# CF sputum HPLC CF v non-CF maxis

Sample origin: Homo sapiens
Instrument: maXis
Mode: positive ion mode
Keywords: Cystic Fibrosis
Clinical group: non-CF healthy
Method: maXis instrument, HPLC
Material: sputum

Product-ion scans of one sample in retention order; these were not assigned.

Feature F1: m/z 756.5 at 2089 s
45.9:0.025
133.0:0.025
144.5:0.022
146.2:0.022
147.0:0.393
165.0:0.025
176.5:0.026
184.1:1.000
226.9:0.023
239.2:0.029
282.9:0.023
361.3:0.035
362.9:0.021
393.3:0.032
441.2:0.027
551.5:0.084
552.5:0.035
553.5:0.025
573.5:0.139
574.5:0.033
599.5:0.022
613.6:0.029
666.5:0.050
697.5:0.159
698.5:0.107
725.6:0.035
726.6:0.021
756.5:0.306

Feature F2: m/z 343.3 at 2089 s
97.1:0.057
105.0:0.090
109.1:0.060
110.1:0.063
114.2:0.063
125.0:0.177
135.1:0.084
163.1:0.060
163.2:0.060
164.1:0.066
166.1:0.060
184.1:1.000
184.9:0.075
185.1:0.114
186.1:0.051
224.7:0.057
236.2:0.057
240.2:0.069
256.3:0.120
263.5:0.063
264.3:0.767
265.3:0.123
266.3:0.066
340.4:0.069
341.2:0.072
343.2:0.054
343.2:0.051

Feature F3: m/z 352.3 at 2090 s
50.7:0.025
53.9:0.023
59.1:0.022
71.1:0.022
95.1:0.057
101.0:0.021
111.1:0.042
113.1:0.035
117.1:0.020
121.1:0.024
125.0:0.057
127.1:0.027
147.1:0.027
157.1:0.022
166.1:0.035
175.1:0.021
177.2:0.020
182.6:0.029
183.6:0.023
184.1:1.000
184.4:0.023
185.1:0.057
185.4:0.022
186.1:0.025
197.1:0.021
220.0:0.021
226.9:0.024
245.4:0.023
250.1:0.023
256.3:0.100
263.8:0.020
264.3:0.635
265.3:0.216
285.3:0.022
313.3:0.039
352.2:0.022

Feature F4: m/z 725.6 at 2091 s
51.3:0.044
52.6:0.035
104.1:0.046
104.1:0.040
125.0:0.037
135.0:0.037
144.1:0.044
147.0:0.166
159.1:0.046
164.0:0.042
165.0:0.085
184.0:0.037
184.1:0.356
185.1:0.083
206.1:0.058
227.0:0.049
361.2:0.037
364.3:0.037
430.9:0.060
469.6:0.042
542.5:0.834
542.6:0.039
543.5:0.169
544.5:0.155
583.5:0.044
587.4:0.037
588.5:0.046
651.0:0.039
666.5:1.000
666.6:0.051
667.5:0.468
668.5:0.079
669.5:0.074
692.8:0.037
697.5:0.037
725.6:0.711

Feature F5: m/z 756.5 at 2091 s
89.8:0.021
94.2:0.020
99.0:0.026
121.7:0.022
123.1:0.021
129.1:0.020
146.6:0.020
147.0:0.299
147.0:0.021
148.0:0.020
184.1:1.000
185.1:0.087
210.1:0.021
227.0:0.026
361.3:0.027
362.3:0.025
373.2:0.022
478.3:0.028
488.2:0.020
551.5:0.042
552.5:0.050
573.5:0.152
574.5:0.035
577.6:0.020
614.6:0.024
697.5:0.198
698.5:0.053
699.5:0.028
725.5:0.030
726.6:0.044
756.5:0.157

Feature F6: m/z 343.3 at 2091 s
104.1:0.050
125.0:0.058
184.1:1.000
185.1:0.062
221.2:0.053
236.2:0.046
240.2:0.043
256.3:0.062
264.3:0.513
265.3:0.168
266.3:0.036
343.2:0.048

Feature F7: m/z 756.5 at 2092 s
106.1:0.022
129.1:0.022
147.0:0.321
148.0:0.045
152.6:0.021
184.1:1.000
185.1:0.075
204.2:0.022
226.9:0.042
288.9:0.022
361.3:0.026
362.3:0.027
551.5:0.053
573.5:0.082
574.5:0.040
575.5:0.027
613.5:0.025
666.5:0.026
667.5:0.024
697.5:0.186
698.5:0.074
699.5:0.054
725.5:0.033
756.5:0.202

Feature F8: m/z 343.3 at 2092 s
96.1:0.053
121.1:0.059
125.0:0.098
136.8:0.067
163.1:0.062
163.1:0.053
167.2:0.056
168.9:0.059
184.1:1.000
185.1:0.109
186.1:0.064
186.6:0.056
202.0:0.053
240.2:0.053
256.3:0.115
260.1:0.062
264.3:0.708
265.3:0.202
341.2:0.048
341.3:0.062
341.4:0.053
343.2:0.056

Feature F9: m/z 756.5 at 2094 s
53.2:0.022
82.1:0.023
90.5:0.023
104.1:0.022
106.8:0.022
125.0:0.024
147.0:0.330
147.1:0.023
148.0:0.040
153.5:0.024
165.0:0.034
180.1:0.029
184.1:1.000
185.1:0.035
203.2:0.031
226.9:0.034
361.3:0.040
362.3:0.082
363.3:0.053
392.3:0.029
441.2:0.025
496.3:0.024
542.5:0.034
543.5:0.031
551.5:0.108
552.5:0.034
573.5:0.115
574.5:0.065
613.6:0.024
666.5:0.035
668.5:0.025
697.5:0.209
698.5:0.096
699.5:0.052
725.5:0.056
756.6:0.281

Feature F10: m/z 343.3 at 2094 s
64.5:0.054
80.3:0.056
86.1:0.061
125.0:0.092
132.6:0.077
140.8:0.069
163.1:0.064
166.1:0.054
180.0:0.066
183.2:0.051
184.1:1.000
184.2:0.066
185.1:0.115
240.2:0.143
254.6:0.051
256.3:0.049
264.3:0.588
265.3:0.141
266.3:0.046
296.3:0.046

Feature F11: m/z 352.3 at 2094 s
48.3:0.021
104.1:0.021
109.1:0.028
111.1:0.021
124.9:0.026
125.0:0.063
137.1:0.020
141.1:0.024
184.1:1.000
185.1:0.110
186.1:0.033
222.2:0.022
256.3:0.030
264.3:0.755
265.1:0.026
265.3:0.138
267.3:0.021
352.3:0.022

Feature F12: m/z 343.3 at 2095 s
77.6:0.069
95.1:0.050
105.0:0.056
118.7:0.063
125.0:0.061
136.1:0.066
144.1:0.071
163.1:0.048
176.1:0.056
184.1:1.000
184.1:0.053
185.1:0.048
186.1:0.053
240.2:0.069
241.2:0.050
250.1:0.066
256.3:0.058
257.3:0.061
264.3:0.725
265.3:0.172
266.3:0.045
300.2:0.040
341.3:0.050
343.2:0.058

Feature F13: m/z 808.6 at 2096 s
59.3:0.084
113.1:0.095
125.0:0.061
129.1:0.080
135.0:0.080
147.0:0.068
161.0:0.072
184.1:1.000
185.1:0.125
197.1:0.099
227.0:0.099
268.2:0.080
361.3:0.053
415.2:0.091
430.9:0.125
498.9:0.076
521.3:0.084
521.3:0.049
523.2:0.080
546.4:0.072
604.6:0.072
605.1:0.084
625.5:0.072
626.5:0.061
634.9:0.076
666.5:0.114
725.5:0.091
726.6:0.061
727.6:0.053
741.5:0.084
749.5:0.057
750.5:0.068
756.5:0.065
757.5:0.076
808.6:0.259

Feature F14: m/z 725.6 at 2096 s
105.1:0.039
107.1:0.037
146.6:0.052
147.0:0.327
184.1:0.216
186.1:0.039
206.1:0.035
227.0:0.087
241.2:0.037
266.3:0.035
271.0:0.044
338.3:0.039
411.3:0.044
430.9:0.037
452.1:0.041
502.5:0.026
520.5:0.057
521.5:0.048
523.5:0.039
524.5:0.041
542.5:0.649
542.6:0.031
543.4:0.035
543.5:0.218
543.6:0.050
544.5:0.076
570.9:0.039
644.5:0.035
665.7:0.046
666.5:1.000
667.5:0.388
668.5:0.116
669.5:0.035
697.5:0.061
723.5:0.044
725.6:0.762

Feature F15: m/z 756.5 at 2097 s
72.3:0.022
86.9:0.021
105.1:0.021
125.0:0.046
129.1:0.023
147.0:0.425
148.0:0.022
149.1:0.023
165.0:0.029
167.0:0.022
170.1:0.029
183.7:0.025
184.1:1.000
185.1:0.099
205.2:0.023
227.0:0.037
238.2:0.023
266.0:0.023
271.3:0.023
362.3:0.059
430.9:0.036
441.2:0.043
551.5:0.099
552.5:0.080
573.5:0.178
574.5:0.067
575.5:0.022
666.5:0.025
667.5:0.026
697.5:0.193
698.5:0.103
699.5:0.035
725.5:0.026
726.6:0.036
727.6:0.037
756.6:0.249

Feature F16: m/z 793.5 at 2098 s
60.2:0.071
70.4:0.120
99.0:0.071
110.6:0.071
119.3:0.071
134.0:0.075
138.1:0.071
145.0:0.101
159.0:0.075
164.0:0.090
168.1:0.079
184.1:1.000
185.1:0.075
186.1:0.150
204.1:0.150
226.9:0.079
266.0:0.075
285.1:0.086
285.3:0.071
320.9:0.101
362.9:0.116
366.1:0.067
502.5:0.079
514.1:0.079
542.5:0.052
593.4:0.090
651.5:0.064
666.5:0.146
667.5:0.262
671.8:0.082
725.6:0.442
726.6:0.303
727.6:0.180
728.6:0.052
756.6:0.067

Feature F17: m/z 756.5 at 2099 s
71.7:0.023
79.2:0.020
117.5:0.025
147.0:0.406
148.0:0.020
165.0:0.047
175.1:0.022
184.1:1.000
185.1:0.050
227.0:0.020
358.3:0.027
361.3:0.049
362.3:0.026
389.3:0.027
455.9:0.021
467.3:0.024
552.5:0.027
573.5:0.107
574.5:0.054
666.5:0.023
667.7:0.020
697.5:0.143
698.5:0.072
699.5:0.023
725.5:0.046
756.5:0.167

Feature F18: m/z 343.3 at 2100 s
121.1:0.042
123.1:0.044
125.0:0.133
135.0:0.044
156.1:0.044
165.2:0.044
184.1:1.000
185.1:0.053
186.1:0.044
205.0:0.040
211.1:0.049
213.2:0.053
240.2:0.140
241.2:0.042
256.3:0.027
264.2:0.042
264.3:0.338
265.3:0.108
341.3:0.057

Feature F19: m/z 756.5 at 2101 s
101.4:0.021
127.0:0.020
147.0:0.260
165.0:0.024
184.1:1.000
185.1:0.029
227.0:0.034
361.3:0.022
362.3:0.024
543.5:0.025
551.5:0.039
553.5:0.023
573.5:0.104
574.5:0.096
575.5:0.027
613.5:0.023
666.5:0.035
697.5:0.107
698.5:0.058
699.5:0.029
725.6:0.061
726.6:0.020
756.5:0.221

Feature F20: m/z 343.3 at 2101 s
70.2:0.053
95.1:0.058
107.0:0.048
125.0:0.147
155.4:0.044
163.1:0.085
164.1:0.044
184.1:1.000
185.1:0.044
215.3:0.055
216.8:0.062
240.2:0.076
256.3:0.127
257.3:0.044
264.3:0.670
265.3:0.168
266.3:0.055
303.2:0.046
325.2:0.048
341.3:0.037
341.3:0.044
341.3:0.044

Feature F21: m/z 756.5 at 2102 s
60.0:0.020
93.0:0.021
125.0:0.029
147.0:0.334
148.0:0.029
165.0:0.025
184.1:1.000
185.1:0.041
186.1:0.028
215.2:0.020
227.0:0.045
239.2:0.031
242.9:0.043
361.3:0.026
415.0:0.022
496.3:0.029
500.3:0.031
542.5:0.035
543.5:0.026
551.5:0.049
552.5:0.038
573.5:0.131
574.5:0.080
666.5:0.049
667.5:0.027
697.5:0.223
698.5:0.078
725.6:0.045
726.6:0.021
756.5:0.161

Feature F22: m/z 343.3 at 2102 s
47.5:0.062
53.4:0.065
71.5:0.075
98.6:0.062
121.2:0.075
124.1:0.062
125.0:0.219
135.1:0.042
153.1:0.062
156.4:0.062
156.4:0.072
163.1:0.121
183.7:0.075
184.1:1.000
185.1:0.085
186.1:0.069
240.2:0.118
264.3:0.742
265.3:0.085
266.3:0.059
296.3:0.088
312.2:0.062
341.2:0.072
341.3:0.091
341.3:0.062

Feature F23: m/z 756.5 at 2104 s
73.0:0.021
113.2:0.021
147.0:0.357
165.0:0.025
183.7:0.023
184.1:1.000
185.1:0.026
242.9:0.021
361.3:0.027
362.3:0.039
419.2:0.021
441.2:0.034
551.5:0.071
572.9:0.021
573.5:0.122
574.5:0.075
575.5:0.021
613.5:0.035
666.5:0.041
697.5:0.162
698.5:0.076
699.5:0.026
725.6:0.037
726.6:0.036
756.6:0.152

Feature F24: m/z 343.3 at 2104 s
58.4:0.047
105.0:0.055
108.0:0.060
125.0:0.122
141.0:0.047
149.1:0.050
161.1:0.050
163.1:0.050
181.2:0.055
184.1:1.000
184.3:0.055
227.9:0.060
240.2:0.129
253.1:0.052
256.3:0.047
260.3:0.047
264.3:0.551
265.3:0.164
266.3:0.104
272.2:0.050
305.2:0.052
343.2:0.069

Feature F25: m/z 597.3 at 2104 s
104.1:0.078
159.0:0.065
184.1:0.055
227.0:0.163
227.0:0.072
265.7:0.062
301.1:0.075
312.3:0.062
377.2:0.081
435.2:0.042
594.5:0.052
595.5:0.049
597.1:0.062
597.3:1.000

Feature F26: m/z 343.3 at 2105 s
87.1:0.068
105.0:0.198
113.1:0.062
118.8:0.059
125.0:0.080
125.1:0.056
151.0:0.056
153.0:0.062
169.9:0.062
183.2:0.062
184.1:1.000
184.2:0.074
185.1:0.080
186.1:0.056
220.1:0.062
227.2:0.074
240.2:0.092
256.3:0.047
264.3:0.598
265.3:0.104
272.1:0.056
294.9:0.062
300.2:0.062
302.2:0.065
341.3:0.062
343.2:0.059

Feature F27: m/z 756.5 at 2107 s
55.5:0.020
63.6:0.020
104.1:0.026
125.0:0.058
126.0:0.023
140.5:0.027
147.0:0.349
149.0:0.020
165.0:0.023
184.1:1.000
185.1:0.052
213.2:0.020
227.0:0.029
392.3:0.022
419.2:0.025
478.3:0.035
551.5:0.092
573.5:0.123
574.5:0.083
575.5:0.025
616.6:0.023
666.5:0.051
697.5:0.188
698.5:0.090
699.5:0.029
725.6:0.037
754.6:0.023
756.6:0.230

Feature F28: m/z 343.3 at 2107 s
95.1:0.054
104.1:0.064
105.0:0.061
123.0:0.049
125.0:0.087
153.1:0.049
184.1:1.000
185.1:0.046
240.2:0.074
256.3:0.046
264.2:0.054
264.3:0.422
265.3:0.210
267.3:0.059
296.3:0.046
343.2:0.043

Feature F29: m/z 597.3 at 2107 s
104.1:0.150
159.0:0.041
177.1:0.045
184.1:0.037
197.0:0.039
227.0:0.056
242.9:0.049
319.2:0.039
352.3:0.039
419.2:0.043
435.2:0.041
453.2:0.033
509.3:0.045
594.4:0.041
594.5:0.035
597.3:1.000

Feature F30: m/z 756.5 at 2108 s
125.0:0.025
147.0:0.289
183.7:0.025
184.1:1.000
185.1:0.031
226.9:0.023
336.9:0.028
361.3:0.028
389.3:0.022
441.2:0.026
478.3:0.022
542.5:0.030
551.5:0.123
552.5:0.063
553.5:0.022
573.5:0.140
574.5:0.033
575.5:0.025
613.5:0.021
666.5:0.027
667.5:0.023
697.5:0.138
698.5:0.056
699.5:0.022
756.5:0.158

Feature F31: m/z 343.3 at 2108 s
94.1:0.054
97.0:0.051
99.0:0.051
105.0:0.051
105.1:0.058
109.1:0.046
118.4:0.046
121.1:0.049
125.0:0.073
137.1:0.058
153.0:0.049
166.1:0.046
184.1:1.000
185.1:0.102
222.2:0.058
240.2:0.102
256.3:0.046
264.2:0.054
264.3:0.557
265.3:0.049
266.3:0.049
341.3:0.044
343.2:0.054

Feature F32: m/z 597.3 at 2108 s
104.1:0.130
111.1:0.043
125.0:0.045
138.1:0.056
147.0:0.052
159.0:0.047
185.1:0.054
227.0:0.157
268.9:0.049
340.4:0.043
435.2:0.047
453.2:0.067
594.5:0.040
597.3:1.000
597.5:0.049

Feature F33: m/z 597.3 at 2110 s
104.1:0.095
159.0:0.045
185.1:0.036
226.9:0.151
334.2:0.036
435.2:0.057
454.2:0.030
558.6:0.036
585.6:0.038
587.3:0.035
594.5:0.038
595.5:0.033
597.3:1.000

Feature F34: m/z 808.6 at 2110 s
78.3:0.050
104.1:0.058
106.9:0.050
111.1:0.050
140.3:0.053
147.0:0.140
184.1:1.000
185.1:0.119
200.1:0.056
203.9:0.069
227.0:0.058
241.2:0.056
264.9:0.058
352.9:0.053
354.9:0.050
362.9:0.045
401.9:0.048
430.9:0.116
505.3:0.050
546.3:0.053
603.6:0.053
614.2:0.071
625.5:0.040
667.5:0.040
725.6:0.106
726.6:0.071
737.5:0.058
738.5:0.037
749.5:0.116
750.5:0.093
751.5:0.050
756.5:0.056
756.6:0.050
757.6:0.048
808.6:0.101

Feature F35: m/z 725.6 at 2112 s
84.4:0.038
125.0:0.033
135.1:0.035
137.7:0.036
147.0:0.146
148.0:0.033
166.0:0.033
183.6:0.035
184.1:0.385
185.1:0.063
203.2:0.035
227.0:0.031
299.1:0.033
301.4:0.033
339.3:0.063
364.9:0.031
366.9:0.040
404.2:0.038
421.2:0.030
502.5:0.031
520.5:0.068
520.6:0.063
541.5:0.035
542.1:0.031
542.5:0.567
543.5:0.352
544.5:0.096
666.5:1.000
667.5:0.527
668.5:0.153
669.5:0.048
681.5:0.031
698.5:0.040
723.5:0.085
725.6:0.773
725.7:0.028

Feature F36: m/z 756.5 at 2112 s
146.6:0.024
147.0:0.394
148.0:0.037
165.0:0.051
184.1:1.000
185.1:0.059
200.9:0.022
227.0:0.023
361.3:0.028
362.3:0.093
419.2:0.028
441.2:0.026
551.5:0.097
552.5:0.029
573.5:0.105
574.5:0.063
575.5:0.021
666.5:0.069
667.5:0.021
697.5:0.140
698.5:0.134
699.5:0.021
726.6:0.041
756.5:0.233
756.7:0.021

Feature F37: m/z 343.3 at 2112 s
80.8:0.067
104.1:0.140
109.1:0.055
125.0:0.119
133.1:0.067
163.1:0.067
166.1:0.049
184.1:1.000
185.1:0.174
208.2:0.061
222.2:0.061
225.7:0.061
240.2:0.091
244.3:0.070
256.3:0.046
257.3:0.064
264.2:0.058
264.3:0.780
265.3:0.168
341.3:0.070
343.3:0.064

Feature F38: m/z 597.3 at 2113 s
104.1:0.134
125.0:0.045
145.1:0.041
159.0:0.076
184.1:0.031
226.9:0.097
237.2:0.047
260.0:0.043
290.0:0.047
392.1:0.041
393.4:0.039
426.9:0.037
594.5:0.056
595.5:0.078
597.3:1.000
597.6:0.045

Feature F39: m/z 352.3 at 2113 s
45.8:0.020
104.1:0.021
113.1:0.029
125.0:0.063
129.1:0.020
141.1:0.024
154.8:0.024
184.1:1.000
185.1:0.057
186.1:0.028
222.2:0.021
241.2:0.020
256.3:0.061
257.3:0.031
264.3:0.519
265.3:0.208
275.1:0.020
313.3:0.025
352.3:0.030

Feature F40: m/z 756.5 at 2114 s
147.0:0.401
165.0:0.024
184.1:1.000
185.1:0.043
239.2:0.032
361.3:0.028
362.3:0.030
551.5:0.051
552.5:0.047
573.5:0.131
574.5:0.047
613.5:0.035
666.5:0.043
667.5:0.027
697.5:0.145
698.5:0.075
725.6:0.043
726.6:0.030
756.5:0.213
